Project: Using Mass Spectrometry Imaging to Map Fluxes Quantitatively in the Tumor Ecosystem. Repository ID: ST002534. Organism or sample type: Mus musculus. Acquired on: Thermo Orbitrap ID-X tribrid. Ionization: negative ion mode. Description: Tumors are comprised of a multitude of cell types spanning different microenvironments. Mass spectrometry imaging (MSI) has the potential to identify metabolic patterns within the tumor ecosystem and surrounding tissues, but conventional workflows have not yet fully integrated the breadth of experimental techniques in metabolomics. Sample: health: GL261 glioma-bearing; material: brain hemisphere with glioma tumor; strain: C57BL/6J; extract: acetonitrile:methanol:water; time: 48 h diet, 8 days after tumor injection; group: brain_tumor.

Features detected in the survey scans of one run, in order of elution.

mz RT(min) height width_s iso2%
114.936 13.36 1.8e3 9 -
178.928 13.36 1.8e3 37 -
187.022 13.36 1.7e3 19 -
378.886 13.36 1.5e3 13 -
244.906 13.39 1.4e4 8 -
138.941 13.39 5.1e3 9 -
375.869 13.39 3.9e3 8 -
124.040 13.39 3.0e3 63 -
256.960 13.39 2.3e3 41 -
350.870 13.42 1.5e4 8 -
416.842 13.42 1.3e4 8 -
178.934 13.42 7.4e3 6 -
355.872 13.42 6.9e3 6 -
288.896 13.42 4.8e3 10 -
408.855 13.42 4.3e3 11 -
456.835 13.42 3.6e3 6 -
162.947 13.42 3.6e3 6 -
284.898 13.42 3.5e3 10 -
380.851 13.42 3.0e3 8 -
522.805 13.42 3.0e3 11 -
401.850 13.42 2.6e3 9 -
500.824 13.42 2.2e3 8 -
286.917 13.42 1.5e3 8 -
310.878 13.46 1.8e4 10 -
118.957 13.46 6.6e3 8 -
340.859 13.46 3.1e3 8 -
100.965 13.46 2.8e3 8 -
266.914 13.46 2.2e3 12 -
220.887 13.49 2.9e4 8 -
326.851 13.49 1.2e4 8 -
198.905 13.49 9.5e3 6 -
274.887 13.49 8.2e3 10 -
114.980 13.49 5.8e3 10 -
366.844 13.49 5.4e3 8 -
116.958 13.49 4.8e3 19 -
144.954 13.49 4.6e3 12 -
206.911 13.49 2.6e3 10 -
102.020 13.49 1.3e3 25 -
260.880 13.52 2.2e4 10 -
158.970 13.52 1.2e4 8 -
342.825 13.52 1.2e4 10 -
180.952 13.52 1.1e4 12 -
126.905 13.52 9.7e3 18 -
194.908 13.52 8.2e3 14 -
154.915 13.52 7.8e3 8 -
234.895 13.52 5.4e3 12 -
166.936 13.52 5.2e3 14 -
382.818 13.52 4.8e3 8 -
296.895 13.52 4.3e3 10 -
107.934 13.52 3.9e3 72 -
304.869 13.52 3.7e3 8 -
99.020 13.52 3.4e3 35 -
244.932 13.52 3.1e3 12 -
262.878 13.52 2.8e3 8 -
200.942 13.52 2.8e3 12 -
344.823 13.52 2.6e3 8 -
412.799 13.52 2.4e3 8 -
140.940 13.52 2.4e3 12 -
252.905 13.52 2.2e3 10 -
356.832 13.52 2.2e3 8 -
276.854 13.55 2.5e4 14 -
112.051 13.55 1.1e4 10 -
123.902 13.55 1.0e4 8 -
104.043 13.55 1.0e4 10 -
222.885 13.55 7.9e3 14 -
196.926 13.55 7.8e3 8 -
92.022 13.55 7.0e3 10 -
320.843 13.55 6.6e3 14 -
87.009 13.55 6.0e3 31 -
278.852 13.55 4.8e3 14 -
282.888 13.55 4.7e3 12 -
398.792 13.55 4.6e3 8 -
480.737 13.55 3.4e3 6 -
80.965 13.55 2.9e3 30 -
116.964 13.55 2.2e3 16 -
580.693 13.55 2.0e3 6 -
110.025 13.55 1.7e3 102 -
322.841 13.55 1.3e3 16 -
358.799 13.59 1.1e4 16 -
88.040 13.59 6.5e3 39 -
74.968 13.59 5.7e3 16 -
116.963 13.59 4.7e3 16 -
414.766 13.59 3.4e3 14 -
360.797 13.59 3.1e3 14 -
458.755 13.59 2.9e3 10 -
420.800 13.59 2.6e3 16 -
496.711 13.59 2.2e3 14 -
97.984 13.59 2.1e3 12 -
94.998 13.59 1.5e3 40 -
146.952 13.59 1.5e3 18 -
214.917 13.59 1.4e3 18 -
260.906 13.62 2.6e4 14 12
154.915 13.62 2.3e4 12 -
114.980 13.62 2.1e4 14 -
100.965 13.62 2.0e4 18 -
158.970 13.62 1.8e4 12 -
144.954 13.62 1.4e4 16 -
336.817 13.62 1.4e4 12 -
200.903 13.62 1.3e4 14 -
294.826 13.62 7.2e3 14 -
182.910 13.62 6.0e3 14 -
298.862 13.62 5.0e3 16 -
160.954 13.62 4.4e3 14 -
75.962 13.62 4.3e3 22 -
125.900 13.62 3.9e3 32 -
160.953 13.62 3.8e3 18 -
156.914 13.62 3.4e3 14 -
139.975 13.62 3.3e3 14 -
376.771 13.62 2.9e3 12 -
258.927 13.62 2.6e3 14 -
474.730 13.62 2.5e3 12 -
78.961 13.62 2.2e3 16 -
94.001 13.62 2.1e3 92 -
310.890 13.62 1.9e3 20 -
296.874 13.62 1.9e3 20 -
240.858 13.62 1.9e3 14 -
252.867 13.62 1.8e3 14 -
199.909 13.62 1.5e3 14 -
102.963 13.62 1.4e3 16 -
244.911 13.62 1.4e3 14 -
292.828 13.65 2.6e4 14 -
236.858 13.65 1.1e4 12 -
250.869 13.65 9.8e3 22 -
374.773 13.65 9.2e3 12 -
210.882 13.65 7.0e3 14 -
214.911 13.65 6.8e3 26 -
436.774 13.65 6.5e3 14 -
95.980 13.65 6.2e3 16 -
388.780 13.65 3.8e3 18 -
338.815 13.65 3.6e3 12 -
236.856 13.65 3.1e3 10 -
450.781 13.65 2.3e3 18 -
430.739 13.65 2.0e3 12 -
242.895 13.65 1.9e3 18 -
198.924 13.65 1.8e3 12 -
536.730 13.65 1.6e3 14 -
476.728 13.65 1.4e3 14 -
172.917 13.65 1.4e3 20 -
306.835 13.69 8.9e3 20 -
312.869 13.69 6.1e3 22 -
350.824 13.69 3.7e3 20 -
438.772 13.69 2.7e3 14 -
512.685 13.69 2.0e3 10 -
488.736 13.69 2.0e3 16 -
116.964 13.69 2.0e3 16 -
95.985 13.69 1.9e3 18 -
91.021 13.72 2.4e4 10 -
72.969 13.72 1.1e4 12 -
212.908 13.72 3.0e3 26 -
180.952 13.72 2.4e3 12 -
398.818 13.72 1.6e3 14 -
117.955 13.72 1.3e3 14 -
83.025 13.75 5.7e3 16 -
91.040 13.75 4.5e3 63 -
161.945 13.75 2.0e3 18 -
87.045 13.75 1.7e3 16 -
308.833 13.75 1.6e3 18 -
87.009 13.78 5.6e3 8 -
130.087 13.78 3.6e3 55 -
148.040 13.78 3.2e3 16 -
138.935 13.78 3.1e3 28 -
74.025 13.78 2.5e3 66 -
502.745 13.78 1.8e3 18 -
94.983 13.78 1.5e3 22 -
179.056 13.78 1.4e3 10 -
89.026 13.78 1.3e3 24 -
112.052 13.82 1.3e4 66 -
126.905 13.82 1.1e4 92 -
95.980 13.82 7.8e3 44 -
90.971 13.82 5.7e3 14 -
272.892 13.82 5.5e3 26 -
178.051 13.82 5.4e3 63 -
157.123 13.82 5.1e3 65 -
98.025 13.82 4.8e3 20 -
133.014 13.82 4.4e3 12 -
85.030 13.82 3.9e3 45 -
116.035 13.82 2.0e3 26 -
334.851 13.82 1.9e3 8 -
105.044 13.82 1.8e3 32 -
91.024 13.82 1.6e3 12 -
143.035 13.82 1.6e3 10 -
428.773 13.82 1.5e3 24 -
102.020 13.82 1.5e3 12 -
174.965 13.82 1.5e3 14 -
412.800 13.82 1.4e3 8 -
290.861 13.85 7.8e3 12 -
448.814 13.85 6.4e3 10 -
426.832 13.85 6.0e3 14 -
464.789 13.85 3.8e3 12 -
296.895 13.85 2.7e3 16 -
486.770 13.85 2.3e3 10 -
115.040 13.85 2.1e3 42 -
118.009 13.85 1.6e3 28 -
174.949 13.85 1.5e3 16 -
412.835 13.85 1.5e3 20 -
94.980 13.88 2.8e4 6 -
388.876 13.88 8.5e3 16 -
274.887 13.88 6.5e3 12 -
93.001 13.88 5.8e3 10 -
216.922 13.88 3.7e3 10 -
